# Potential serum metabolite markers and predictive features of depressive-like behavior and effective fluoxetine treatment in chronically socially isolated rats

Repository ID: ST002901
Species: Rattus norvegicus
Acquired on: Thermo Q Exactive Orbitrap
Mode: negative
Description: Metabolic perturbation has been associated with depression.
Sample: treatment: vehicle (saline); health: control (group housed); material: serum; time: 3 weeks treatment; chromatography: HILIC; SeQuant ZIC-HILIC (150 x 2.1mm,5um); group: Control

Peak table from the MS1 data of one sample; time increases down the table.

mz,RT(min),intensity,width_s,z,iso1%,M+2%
202.0727,2.83,1.5e5,13,-,-,-
825.3742,2.83,1.4e5,13,-,-,-
549.3429,2.83,1.3e5,10,-,-,-
253.0927,2.83,1.3e5,17,-,-,-
853.4055,2.83,1.2e5,10,-,-,-
234.0621,2.83,1.0e5,20,-,-,-
61.2640,2.83,9.1e4,13,-,-,-
494.2582,2.83,8.1e4,20,-,-,-
392.0478,2.83,8.0e4,17,-,-,-
205.0722,2.83,7.9e4,17,-,-,-
806.4161,2.83,7.9e4,10,-,-,-
172.9922,2.83,5.4e4,30,-,-,-
262.0023,2.83,4.7e4,13,-,-,-
209.0494,2.83,4.1e4,23,-,-,-
352.1222,2.83,4.0e4,13,-,-,-
292.1221,2.83,3.8e4,23,-,-,-
275.1133,2.83,3.2e4,26,-,-,-
288.0005,2.83,2.7e4,20,-,-,-
120.0466,2.83,2.2e4,29,-,-,-
134.0008,2.83,1.8e4,82,-,-,-
333.1190,2.83,1.8e4,23,-,-,-
126.0208,2.83,1.7e4,46,-,-,-
680.4020,2.89,3.0e5,13,1,40,-
347.1170,2.89,2.7e5,20,1,22,-
247.0281,2.89,1.3e5,13,-,-,-
255.9922,2.89,9.5e4,13,-,-,-
273.0207,2.89,8.4e4,16,-,-,-
169.0184,2.89,8.0e4,13,-,-,-
254.0129,2.89,7.0e4,13,-,-,-
529.1595,2.89,5.7e4,13,-,-,-
153.0204,2.89,5.0e4,20,-,-,-
127.9987,2.89,4.5e4,20,-,-,-
128.0525,2.89,3.5e4,13,-,-,-
118.0173,2.89,1.6e4,39,-,-,-
134.0385,2.95,5.6e5,16,-,-,-
593.3446,2.95,5.1e5,13,1,41,-
133.0307,2.95,3.5e5,16,-,-,-
484.0011,2.95,3.0e5,13,1,17,-
467.0221,2.95,2.2e5,13,-,-,-
178.0280,2.95,2.1e5,16,-,-,-
208.0655,2.95,2.1e5,20,-,-,-
456.0605,2.95,1.9e5,13,-,-,-
738.3172,2.95,1.9e5,13,-,-,-
129.0336,2.95,1.3e5,16,-,-,-
68.2532,2.95,7.6e4,13,-,-,-
523.3273,2.95,7.3e4,16,-,-,-
527.2971,2.95,6.8e4,16,-,-,-
108.0467,2.95,6.5e4,20,-,-,-
246.9916,2.95,5.9e4,16,-,-,-
293.0775,2.95,5.8e4,13,-,-,-
263.0915,2.95,5.1e4,13,-,-,-
426.0501,2.95,5.0e4,23,-,-,-
170.0467,2.95,4.9e4,26,-,-,-
149.0617,2.95,4.8e4,13,-,-,-
191.0317,2.95,4.8e4,20,-,-,-
79.9567,2.95,3.9e4,33,-,-,-
231.0624,2.95,3.3e4,16,-,-,-
434.0551,2.95,3.1e4,20,-,-,-
199.0080,2.95,2.0e4,23,-,-,-
179.0028,3.00,5.6e5,13,-,-,-
258.0080,3.00,3.9e5,13,-,-,-
187.0256,3.00,3.5e5,16,1,8,-
233.0127,3.00,3.2e5,13,-,-,-
162.0571,3.00,3.0e5,13,-,-,-
128.0317,3.00,2.4e5,20,-,-,-
279.0597,3.00,2.2e5,20,-,-,-
128.0405,3.00,2.0e5,16,-,-,-
164.0131,3.00,1.8e5,23,-,-,-
227.9611,3.00,1.7e5,16,-,-,-
181.0013,3.00,1.6e5,13,-,-,-
128.0430,3.00,9.0e4,20,-,-,-
134.8664,3.00,8.7e4,33,-,-,-
218.0674,3.00,8.3e4,16,-,-,-
188.0572,3.00,7.2e4,16,-,-,-
162.0406,3.00,7.2e4,13,-,-,-
162.8950,3.00,6.1e4,65,-,-,-
155.8752,3.00,5.9e4,50,-,-,-
136.8642,3.00,5.7e4,16,-,-,-
128.0285,3.00,5.6e4,10,-,-,-
218.9972,3.00,5.3e4,10,-,-,-
166.0100,3.00,5.3e4,20,-,-,-
143.0361,3.00,5.2e4,20,-,-,-
128.0460,3.00,4.9e4,13,-,-,-
144.0466,3.00,4.3e4,23,-,-,-
278.0993,3.00,3.7e4,13,-,-,-
424.0316,3.00,3.0e4,13,-,-,-
133.0471,3.00,3.0e4,16,-,-,-
231.0877,3.00,2.9e4,26,-,-,-
174.0415,3.00,2.3e4,13,-,-,-
214.0728,3.00,2.1e4,20,-,-,-
362.0011,3.00,2.0e4,13,-,-,-
531.1573,3.00,2.0e4,16,-,-,-
118.0523,3.00,1.7e4,16,-,-,-
249.0981,3.00,1.6e4,40,-,-,-
164.0520,3.05,4.2e5,13,-,-,-
86.0001,3.05,3.1e5,46,-,-,-
147.0310,3.05,3.0e5,10,-,-,-
237.0442,3.05,2.0e5,16,-,-,-
201.0888,3.05,1.9e5,16,-,-,-
132.8690,3.05,1.6e5,33,-,-,-
190.0729,3.05,1.5e5,13,-,-,-
363.1661,3.05,1.2e5,13,-,-,-
136.9925,3.05,1.1e5,13,-,-,-
254.0494,3.05,1.1e5,13,-,-,-
228.9848,3.05,1.0e5,16,-,-,-
194.0136,3.05,8.7e4,10,-,-,-
327.1085,3.05,8.6e4,13,-,-,-
412.1168,3.05,6.1e4,20,-,-,-
331.0128,3.05,5.3e4,16,-,-,-
373.1505,3.05,4.6e4,13,-,-,-
294.1379,3.05,3.8e4,13,-,-,-
157.8728,3.05,3.8e4,43,-,-,-
150.9989,3.05,3.8e4,98,-,-,-
556.2990,3.05,3.0e4,13,-,-,-
190.0446,3.05,2.3e4,20,-,-,-
82.0303,3.05,2.0e4,29,-,-,-
94.0055,3.05,1.5e4,26,-,-,-
414.0961,3.11,4.3e5,16,1,20,31
197.0132,3.11,2.6e5,16,-,-,-
173.0099,3.11,2.6e5,16,-,-,-
486.0167,3.11,1.9e5,10,-,-,-
230.0130,3.11,1.9e5,16,-,-,-
248.0776,3.11,9.4e4,16,-,-,-
240.0338,3.11,8.5e4,13,-,-,-
275.0228,3.11,7.0e4,16,-,-,-
195.8115,3.11,6.0e4,29,-,-,-
213.0135,3.11,3.6e4,13,-,-,-
111.0101,3.11,3.1e4,19,-,-,-
196.0234,3.11,2.7e4,23,-,-,-
218.9606,3.11,2.3e4,13,-,-,-
242.0132,3.16,4.5e5,16,1,10,-
216.0565,3.16,1.1e5,23,-,-,-
266.9943,3.16,1.0e5,16,-,-,-
228.0341,3.16,9.9e4,16,-,-,-
110.9594,3.16,9.4e4,13,-,-,-
247.0630,3.16,9.0e4,19,-,-,-
197.8086,3.16,6.5e4,26,-,-,-
218.0563,3.16,4.4e4,13,-,-,-
199.8057,3.16,4.3e4,23,-,-,-
428.0656,3.16,3.1e4,20,-,-,-
431.2103,3.16,2.3e4,16,-,-,-
246.0666,3.16,1.4e4,13,-,-,-
491.0322,3.22,2.0e5,13,1,19,-
513.0143,3.22,1.3e5,13,-,-,-
80.9656,3.22,7.3e4,13,-,-,-
508.0584,3.22,7.0e4,13,-,-,-
324.9691,3.22,6.9e4,13,-,-,-
239.0773,3.22,5.3e4,13,-,-,-
61.2542,3.22,2.6e4,16,-,-,-
160.8431,3.22,2.4e4,13,-,-,-
206.0463,3.27,4.0e5,13,-,-,-
489.0165,3.27,1.4e5,13,-,-,-
287.0229,3.27,9.7e4,23,-,-,-
121.0671,3.27,9.2e4,23,-,-,-
112.9730,3.27,7.1e4,16,-,-,-
73.9707,3.27,5.8e4,66,-,-,-
89.0331,3.27,5.0e4,19,-,-,-
322.9538,3.27,3.1e4,13,-,-,-
89.0428,3.27,2.5e4,16,-,-,-
425.1818,3.27,1.9e4,13,-,-,-
316.7389,3.32,1.8e5,13,-,-,-
360.0936,3.32,1.0e5,10,-,-,-
281.0892,3.32,6.0e4,16,-,-,-
333.0741,3.32,4.5e4,13,-,-,-
318.7370,3.38,7.7e4,13,-,-,-
171.0420,3.43,5.4e5,13,-,-,-
163.0411,3.43,4.6e5,19,-,-,-
86.0001,3.43,3.8e5,26,-,-,-
144.9245,3.43,1.4e5,39,-,-,-
181.0515,3.48,5.7e5,13,-,-,-
149.0465,3.48,5.7e5,13,-,-,-
229.0389,3.48,5.4e5,13,-,-,-
323.0593,3.48,5.2e5,13,-,-,-
75.0089,3.48,5.1e5,16,-,-,-
145.0517,3.48,4.3e5,13,-,-,-
128.9343,3.48,4.2e5,19,-,-,-
284.9685,3.48,4.0e5,10,-,-,-
92.0351,3.48,4.0e5,16,-,-,-
79.9565,3.48,3.9e5,19,-,-,-
71.0139,3.48,3.5e5,16,-,-,-
134.0504,3.48,3.3e5,16,-,-,-
160.0625,3.48,3.2e5,13,-,-,-
164.0518,3.48,3.2e5,13,-,-,-
117.0571,3.48,3.1e5,13,-,-,-
496.2734,3.48,3.1e5,13,-,-,-
72.9932,3.48,3.0e5,13,-,-,-
116.9299,3.48,2.9e5,16,-,-,-
510.2524,3.48,2.9e5,13,-,-,-
133.0155,3.48,2.9e5,16,-,-,-
205.0359,3.48,2.7e5,16,-,-,-
579.3903,3.48,2.5e5,13,-,-,-
165.0235,3.48,2.2e5,16,-,-,-
200.0574,3.48,2.2e5,16,-,-,-
177.0775,3.48,2.1e5,13,-,-,-
131.0361,3.48,2.1e5,16,-,-,-
108.0229,3.48,2.0e5,13,-,-,-
265.1475,3.48,2.0e5,16,-,-,-
203.0023,3.48,2.0e5,19,-,-,-
178.0517,3.48,2.0e5,16,-,-,-
498.2896,3.48,1.9e5,16,-,-,-
